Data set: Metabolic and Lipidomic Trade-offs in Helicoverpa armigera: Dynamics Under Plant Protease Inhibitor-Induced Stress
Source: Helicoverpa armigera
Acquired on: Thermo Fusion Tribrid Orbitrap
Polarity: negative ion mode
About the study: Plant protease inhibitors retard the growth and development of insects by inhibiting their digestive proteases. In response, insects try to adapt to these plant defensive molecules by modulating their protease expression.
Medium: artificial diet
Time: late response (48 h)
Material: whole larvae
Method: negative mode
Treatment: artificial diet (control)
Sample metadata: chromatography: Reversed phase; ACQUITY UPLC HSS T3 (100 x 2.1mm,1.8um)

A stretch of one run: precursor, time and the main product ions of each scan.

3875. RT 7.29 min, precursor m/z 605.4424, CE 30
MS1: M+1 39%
```text
(605.4434,9)
(479.3218,27)
(311.2225,18)
(295.2278,35)
(293.2123,100)
(291.1964,24)
(279.8159,8)
(277.2167,12)
(268.1981,8)
(248.9588,12)
(211.1337,13)
(209.1185,12)
(195.1382,9)
(192.1576,8)
(171.1023,22)
(169.9558,7)
(112.9851,32)
(87.8910,9)
```

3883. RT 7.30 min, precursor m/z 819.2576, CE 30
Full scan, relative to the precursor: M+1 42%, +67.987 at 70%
```text
(643.6931,6)
(628.2930,6)
(547.3076,29)
(479.3199,100)
(434.2911,6)
(406.8229,7)
(284.9890,5)
(169.1021,6)
```

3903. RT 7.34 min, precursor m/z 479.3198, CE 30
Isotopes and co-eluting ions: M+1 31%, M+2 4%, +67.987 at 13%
```text
(479.3200,100)
(96.9599,13)
```

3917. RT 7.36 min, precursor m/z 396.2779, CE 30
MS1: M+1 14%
```text
(356.8051,15)
(196.2152,15)
(155.9872,14)
(148.8327,100)
(148.8186,41)
(114.0838,16)
```

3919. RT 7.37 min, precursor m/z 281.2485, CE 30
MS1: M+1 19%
```text
(281.2486,100)
(173.4864,1)
```

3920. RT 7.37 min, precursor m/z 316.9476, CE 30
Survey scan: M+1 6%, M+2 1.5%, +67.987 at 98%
```text
(112.9854,100)
```

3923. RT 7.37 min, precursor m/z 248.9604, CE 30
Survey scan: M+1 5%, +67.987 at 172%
```text
(173.4898,11)
(112.9855,100)
```

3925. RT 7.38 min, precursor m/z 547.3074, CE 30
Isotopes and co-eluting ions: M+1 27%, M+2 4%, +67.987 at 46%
```text
(479.3199,100)
(96.9596,4)
```

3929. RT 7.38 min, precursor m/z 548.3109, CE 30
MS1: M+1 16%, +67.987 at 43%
```text
(483.4166,4)
(480.3232,100)
(479.3193,5)
(275.8026,3)
(275.2342,3)
```

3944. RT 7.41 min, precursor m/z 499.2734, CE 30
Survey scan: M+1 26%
```text
(499.2731,100)
(454.7681,9)
(417.7121,11)
(416.1422,10)
(283.2639,88)
(242.2332,9)
(226.9667,13)
(213.9215,9)
(179.8879,8)
(165.8625,8)
(158.9785,16)
(106.1115,9)
(91.9302,8)
(79.0719,8)
```

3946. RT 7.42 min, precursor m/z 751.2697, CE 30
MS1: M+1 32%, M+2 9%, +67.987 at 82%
```text
(547.3073,17)
(546.2480,7)
(479.3203,100)
(479.2849,9)
(411.2068,8)
(409.0075,6)
(400.3382,6)
(322.7998,6)
(273.8914,6)
(242.0036,6)
(223.0326,5)
(148.9080,5)
```

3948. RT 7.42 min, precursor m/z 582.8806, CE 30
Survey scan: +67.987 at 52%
```text
(295.1815,6)
(262.9029,6)
(242.9435,69)
(242.8027,6)
(174.9559,100)
(102.8902,6)
```

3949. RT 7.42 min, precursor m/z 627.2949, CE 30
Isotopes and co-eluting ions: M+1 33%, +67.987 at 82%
```text
(559.3074,6)
(491.3201,100)
(469.0263,4)
(304.0841,3)
(253.0857,3)
(158.0950,3)
(148.8526,6)
(148.8464,6)
(148.8404,7)
(148.8342,17)
(148.8272,7)
(148.8218,6)
(148.8152,6)
(132.9131,3)
(127.9382,3)
(119.1246,3)
(92.1106,4)
```

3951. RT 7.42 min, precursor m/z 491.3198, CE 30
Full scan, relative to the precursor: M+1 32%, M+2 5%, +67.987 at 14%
```text
(491.3200,100)
(96.9599,15)
```

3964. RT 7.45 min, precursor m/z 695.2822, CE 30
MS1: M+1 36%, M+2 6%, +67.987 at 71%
```text
(586.0303,6)
(491.3199,100)
(398.4708,5)
(353.3603,5)
(273.9651,5)
```

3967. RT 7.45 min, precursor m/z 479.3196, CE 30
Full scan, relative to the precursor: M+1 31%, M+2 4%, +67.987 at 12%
```text
(479.3200,100)
(96.9599,13)
```

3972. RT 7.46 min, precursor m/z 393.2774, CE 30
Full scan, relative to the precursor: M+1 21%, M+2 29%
```text
(322.8576,30)
(272.4905,28)
(173.4877,100)
(158.0424,29)
(137.6370,33)
(114.7982,30)
(95.6433,33)
(76.6451,32)
```

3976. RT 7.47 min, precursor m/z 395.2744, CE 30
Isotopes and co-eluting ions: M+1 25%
```text
(305.2755,28)
(304.8922,26)
(234.1886,26)
(174.9556,39)
(168.1607,25)
(163.1614,23)
(154.8557,23)
(146.9382,100)
(146.1648,22)
(132.0188,25)
(102.9484,26)
```

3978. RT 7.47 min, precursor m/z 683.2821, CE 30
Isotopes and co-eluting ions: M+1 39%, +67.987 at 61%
```text
(547.3062,5)
(479.3199,100)
(440.3293,4)
(367.8426,4)
(103.8540,3)
(75.9659,3)
```

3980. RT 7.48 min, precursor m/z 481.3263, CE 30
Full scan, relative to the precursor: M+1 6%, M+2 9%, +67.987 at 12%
```text
(481.3217,100)
(412.9462,3)
(409.3108,10)
(296.0388,3)
(98.9555,7)
(96.9597,6)
(93.8807,2)
```

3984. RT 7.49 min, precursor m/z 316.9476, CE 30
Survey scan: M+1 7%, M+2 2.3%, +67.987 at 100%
```text
(112.9854,100)
```

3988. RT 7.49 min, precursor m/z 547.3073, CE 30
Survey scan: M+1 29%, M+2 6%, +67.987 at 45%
```text
(479.3199,100)
(96.9596,4)
```

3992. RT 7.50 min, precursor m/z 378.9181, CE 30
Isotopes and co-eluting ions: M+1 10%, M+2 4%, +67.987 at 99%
```text
(174.9559,100)
(173.4900,10)
(146.9610,17)
```

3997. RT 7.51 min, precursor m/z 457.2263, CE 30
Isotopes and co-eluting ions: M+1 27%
```text
(417.4340,6)
(260.8142,6)
(148.8505,11)
(148.8325,36)
(148.8206,13)
(100.9335,100)
(99.9258,14)
```

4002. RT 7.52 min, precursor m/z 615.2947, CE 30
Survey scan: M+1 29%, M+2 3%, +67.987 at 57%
```text
(547.3060,4)
(479.3199,100)
```

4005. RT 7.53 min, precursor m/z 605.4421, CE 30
```text
(537.2807,16)
(479.3199,44)
(438.6571,15)
(311.2224,22)
(295.2281,13)
(293.2121,100)
(277.2180,13)
(210.9840,14)
(171.1020,28)
(150.8515,14)
(113.0560,12)
(112.9852,41)
(103.0294,11)
```

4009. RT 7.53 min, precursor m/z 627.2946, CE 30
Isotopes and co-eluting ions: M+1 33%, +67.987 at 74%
```text
(561.8954,5)
(559.3096,6)
(491.3195,100)
(237.0444,5)
(162.2021,5)
(128.8391,6)
(105.0533,5)
(101.9970,6)
```

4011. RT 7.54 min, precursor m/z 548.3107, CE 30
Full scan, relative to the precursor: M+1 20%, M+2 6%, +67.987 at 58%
```text
(510.3229,6)
(480.3229,100)
(464.9356,5)
(445.0009,6)
(401.4066,6)
(290.1503,6)
(147.0726,5)
(134.8222,5)
(125.0537,5)
(97.0065,5)
```

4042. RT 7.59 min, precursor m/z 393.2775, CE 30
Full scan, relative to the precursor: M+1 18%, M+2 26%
```text
(387.8388,79)
(331.1252,76)
(325.1846,100)
(319.1686,82)
(254.2662,83)
(243.0122,66)
(184.1987,71)
(135.9494,88)
```

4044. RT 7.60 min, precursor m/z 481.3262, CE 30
```text
(409.3117,100)
(362.7240,33)
(327.0006,35)
(165.2109,30)
(162.1744,30)
(98.9555,89)
(96.9597,46)
```

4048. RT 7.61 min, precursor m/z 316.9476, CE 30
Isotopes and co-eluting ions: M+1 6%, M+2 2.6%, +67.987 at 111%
```text
(112.9854,100)
```

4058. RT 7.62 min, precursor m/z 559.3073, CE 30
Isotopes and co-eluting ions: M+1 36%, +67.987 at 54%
```text
(491.3203,100)
(405.3722,4)
(286.9372,4)
(255.8965,4)
```

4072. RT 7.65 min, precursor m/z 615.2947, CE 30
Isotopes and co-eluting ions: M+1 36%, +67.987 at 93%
```text
(546.1724,6)
(479.3205,100)
(434.7893,4)
(411.2072,6)
(409.2505,6)
(238.9292,5)
(206.1751,5)
(148.9933,6)
(123.1651,5)
```

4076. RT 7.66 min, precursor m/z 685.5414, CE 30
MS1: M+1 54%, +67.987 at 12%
```text
(635.5812,20)
(491.3185,25)
(481.3349,100)
(457.8913,20)
(379.9642,18)
(271.2104,18)
(230.2136,20)
(199.8136,17)
(164.8343,17)
(93.9066,19)
```

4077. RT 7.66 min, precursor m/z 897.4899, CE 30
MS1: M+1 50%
```text
(563.2699,11)
(407.2202,12)
(382.1504,11)
(244.7312,11)
(243.9571,12)
(152.9957,100)
(148.8650,16)
(148.8582,22)
(148.8515,25)
(148.8449,26)
(148.8383,28)
(148.8306,56)
(148.8240,29)
(148.8170,24)
(148.8104,16)
(96.1332,10)
(95.1333,11)
(88.9932,13)
```

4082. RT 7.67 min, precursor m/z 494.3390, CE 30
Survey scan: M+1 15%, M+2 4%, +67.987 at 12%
```text
(494.3391,100)
(96.9600,12)
```

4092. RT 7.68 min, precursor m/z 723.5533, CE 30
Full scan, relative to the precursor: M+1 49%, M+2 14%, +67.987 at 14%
```text
(723.5522,100)
(648.8416,7)
(593.3350,7)
(545.8198,7)
(481.6771,8)
(304.0445,8)
(285.8100,8)
(199.0519,7)
(188.1010,8)
(173.8322,7)
(145.0615,12)
(128.0349,8)
(127.0511,17)
(119.8510,8)
```

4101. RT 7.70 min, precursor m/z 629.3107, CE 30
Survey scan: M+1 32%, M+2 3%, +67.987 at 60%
```text
(561.3233,5)
(493.3357,100)
```

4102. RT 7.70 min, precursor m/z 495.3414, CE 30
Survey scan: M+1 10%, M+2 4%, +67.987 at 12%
```text
(495.3375,100)
(98.9638,1)
(98.9558,6)
(96.9599,6)
```

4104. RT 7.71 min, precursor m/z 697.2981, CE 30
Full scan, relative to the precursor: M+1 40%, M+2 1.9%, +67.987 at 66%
```text
(561.3232,7)
(493.3356,100)
```

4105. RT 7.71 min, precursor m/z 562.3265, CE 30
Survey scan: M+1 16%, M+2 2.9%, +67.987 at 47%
```text
(494.3389,100)
(493.3349,4)
```

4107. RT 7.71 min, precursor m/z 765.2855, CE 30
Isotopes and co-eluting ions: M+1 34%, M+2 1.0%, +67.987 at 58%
```text
(561.3229,20)
(493.3356,100)
```

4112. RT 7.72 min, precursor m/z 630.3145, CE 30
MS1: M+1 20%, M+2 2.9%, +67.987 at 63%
```text
(562.3258,6)
(494.3390,100)
(493.3362,7)
```

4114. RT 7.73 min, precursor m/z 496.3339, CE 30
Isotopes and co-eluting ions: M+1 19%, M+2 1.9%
```text
(496.3376,100)
(457.3156,1)
(455.8271,1)
(437.4589,1)
(360.8669,1)
(333.4037,1)
(309.9896,1)
(268.1578,1)
(261.1427,1)
(195.8517,1)
(162.9581,1)
(98.9558,10)
(96.9596,3)
(93.0918,1)
```

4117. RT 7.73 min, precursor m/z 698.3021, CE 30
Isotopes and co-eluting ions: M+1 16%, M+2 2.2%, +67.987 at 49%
```text
(562.3267,7)
(494.3390,100)
(493.3355,17)
```

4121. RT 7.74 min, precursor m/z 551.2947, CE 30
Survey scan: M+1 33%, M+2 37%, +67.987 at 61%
```text
(551.2944,16)
(493.3356,100)
```

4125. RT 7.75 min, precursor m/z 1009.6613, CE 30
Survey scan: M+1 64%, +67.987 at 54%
```text
(1009.6597,40)
(873.2673,3)
(493.3358,100)
(148.8538,4)
(148.8480,4)
(148.8421,7)
(148.8367,8)
(148.8295,10)
(148.8239,6)
(148.8182,5)
(96.9596,3)
```

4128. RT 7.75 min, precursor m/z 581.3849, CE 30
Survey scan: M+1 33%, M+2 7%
```text
(581.3847,33)
(313.1081,100)
(284.0691,47)
```

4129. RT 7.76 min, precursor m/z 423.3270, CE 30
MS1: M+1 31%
```text
(423.3268,100)
(205.1597,31)
```

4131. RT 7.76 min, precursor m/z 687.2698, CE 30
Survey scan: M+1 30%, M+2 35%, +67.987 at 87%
```text
(551.2944,38)
(493.3356,100)
(405.4854,4)
(383.2583,3)
(274.9064,3)
(245.2647,4)
(190.8878,3)
```

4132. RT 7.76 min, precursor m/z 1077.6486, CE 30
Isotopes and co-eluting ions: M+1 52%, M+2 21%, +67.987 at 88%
```text
(1009.6618,57)
(1008.9103,7)
(756.2955,7)
(629.3753,6)
(493.3352,100)
(400.2139,7)
(352.7349,7)
(299.0302,6)
(273.0757,6)
(156.1938,7)
(87.0959,5)
(79.0177,5)
```

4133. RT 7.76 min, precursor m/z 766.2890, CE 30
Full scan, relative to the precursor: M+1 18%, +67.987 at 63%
```text
(562.3254,19)
(494.3387,100)
(493.3363,21)
(357.2348,3)
(112.9851,4)
(94.8979,3)
```

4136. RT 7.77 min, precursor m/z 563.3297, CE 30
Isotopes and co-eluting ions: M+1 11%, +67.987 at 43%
```text
(495.3373,100)
(494.3385,6)
(493.3362,5)
```

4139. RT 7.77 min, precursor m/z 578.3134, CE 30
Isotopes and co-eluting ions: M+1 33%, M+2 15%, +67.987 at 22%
```text
(578.3134,18)
(494.3380,24)
(493.3354,100)
(493.2945,5)
(470.8694,3)
(306.9564,4)
(124.9997,4)
(110.8857,3)
(96.9597,3)
```

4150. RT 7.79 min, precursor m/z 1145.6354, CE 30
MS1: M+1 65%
```text
(1009.6555,42)
(724.9587,11)
(493.3358,100)
(456.2256,9)
(406.1435,10)
(360.1911,10)
(290.9998,8)
(242.2297,8)
(95.0641,8)
```

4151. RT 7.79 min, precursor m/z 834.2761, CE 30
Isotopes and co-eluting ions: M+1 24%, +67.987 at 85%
```text
(679.4538,6)
(562.3260,28)
(561.3317,6)
(560.5974,6)
(552.4506,6)
(494.3382,100)
(493.3379,14)
(462.1655,6)
(406.4439,8)
(365.1232,6)
```

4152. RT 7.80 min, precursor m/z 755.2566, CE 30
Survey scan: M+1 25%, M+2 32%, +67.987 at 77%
```text
(688.7182,7)
(561.3218,9)
(551.2950,75)
(493.3357,100)
(299.7515,6)
(290.1195,6)
(253.2069,6)
(238.8922,26)
(185.0380,6)
(102.9568,8)
```

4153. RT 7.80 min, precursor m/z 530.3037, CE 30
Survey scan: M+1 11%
```text
(530.3073,100)
(408.6642,5)
(399.6524,5)
(380.8181,6)
(314.3055,5)
(313.3013,6)
(312.2993,27)
(311.2951,17)
(200.1951,4)
(148.0696,4)
```

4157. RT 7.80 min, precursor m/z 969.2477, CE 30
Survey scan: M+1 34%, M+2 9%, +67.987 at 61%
```text
(867.2207,8)
(664.6317,8)
(561.3232,69)
(547.4441,9)
(493.3353,100)
(287.6994,9)
(249.9535,8)
(148.8583,9)
(148.8525,14)
(148.8467,16)
(148.8410,13)
(148.8351,38)
(148.8281,18)
(148.8226,15)
(148.8169,13)
(148.8111,10)
(112.9853,18)
(111.8528,8)
```

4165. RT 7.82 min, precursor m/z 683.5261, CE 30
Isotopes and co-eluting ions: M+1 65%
```text
(495.3347,30)
(479.3214,100)
(426.8618,31)
(245.8827,22)
(212.2148,27)
(174.9572,29)
(163.1855,27)
(102.1398,26)
```

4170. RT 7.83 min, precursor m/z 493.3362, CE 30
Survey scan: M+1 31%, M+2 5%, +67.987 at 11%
```text
(493.3362,100)
(96.9599,12)
```

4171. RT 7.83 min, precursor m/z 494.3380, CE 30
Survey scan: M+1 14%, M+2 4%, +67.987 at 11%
```text
(494.3389,100)
(96.9599,11)
```

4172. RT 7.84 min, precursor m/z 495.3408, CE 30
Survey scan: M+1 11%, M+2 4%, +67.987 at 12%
```text
(495.3372,100)
(98.9639,1)
(98.9558,6)
(96.9599,7)
```

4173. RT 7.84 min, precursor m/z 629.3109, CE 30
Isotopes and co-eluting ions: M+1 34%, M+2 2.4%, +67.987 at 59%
```text
(561.3227,6)
(493.3356,100)
```

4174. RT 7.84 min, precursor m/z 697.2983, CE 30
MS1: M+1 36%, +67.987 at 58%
```text
(561.3232,6)
(493.3357,100)
```

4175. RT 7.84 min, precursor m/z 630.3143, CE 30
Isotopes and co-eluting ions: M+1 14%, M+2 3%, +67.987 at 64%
```text
(562.3261,6)
(494.3387,100)
(493.3352,7)
```

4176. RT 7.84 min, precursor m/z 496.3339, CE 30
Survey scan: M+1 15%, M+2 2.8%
```text
(496.3368,100)
(186.8182,1)
(98.9638,1)
(98.9557,8)
(96.9596,3)
```

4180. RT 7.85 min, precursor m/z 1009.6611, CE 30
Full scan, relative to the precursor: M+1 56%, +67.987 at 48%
```text
(1009.6609,31)
(741.3477,6)
(634.5685,6)
(565.1052,6)
(513.7509,5)
(493.3360,100)
(458.8627,5)
(369.9834,6)
(318.3401,5)
(300.0263,5)
(186.9615,5)
(96.9595,6)
(95.0446,5)
```

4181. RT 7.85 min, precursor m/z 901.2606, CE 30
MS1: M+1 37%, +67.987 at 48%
```text
(740.2793,5)
(699.4429,5)
(561.3229,57)
(506.4673,5)
(493.3354,100)
(305.7159,4)
(148.8472,7)
(148.8412,11)
(148.8357,16)
(148.8284,10)
(148.8229,9)
(148.8113,5)
(112.9851,6)
```

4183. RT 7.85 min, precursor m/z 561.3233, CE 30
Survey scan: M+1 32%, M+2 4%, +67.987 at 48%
```text
(493.3358,100)
```

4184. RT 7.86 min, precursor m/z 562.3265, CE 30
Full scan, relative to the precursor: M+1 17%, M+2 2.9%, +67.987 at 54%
```text
(494.3387,100)
(493.3346,3)
(96.9600,3)
```

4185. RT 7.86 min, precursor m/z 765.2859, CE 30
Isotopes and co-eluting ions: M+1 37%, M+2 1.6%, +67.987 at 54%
```text
(561.3236,19)
(493.3357,100)
(112.9851,3)
```

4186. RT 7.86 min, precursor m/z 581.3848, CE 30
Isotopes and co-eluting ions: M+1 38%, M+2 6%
```text
(581.3845,32)
(313.1082,100)
(313.0871,4)
(284.0693,44)
(272.0696,4)
(229.9357,3)
```

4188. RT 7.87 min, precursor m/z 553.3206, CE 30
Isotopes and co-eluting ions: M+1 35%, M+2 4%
```text
(553.3233,100)
(495.3380,21)
(493.3354,72)
(391.1147,3)
(386.0044,4)
(337.3113,49)
(272.8121,3)
(210.9144,3)
(98.0888,3)
```
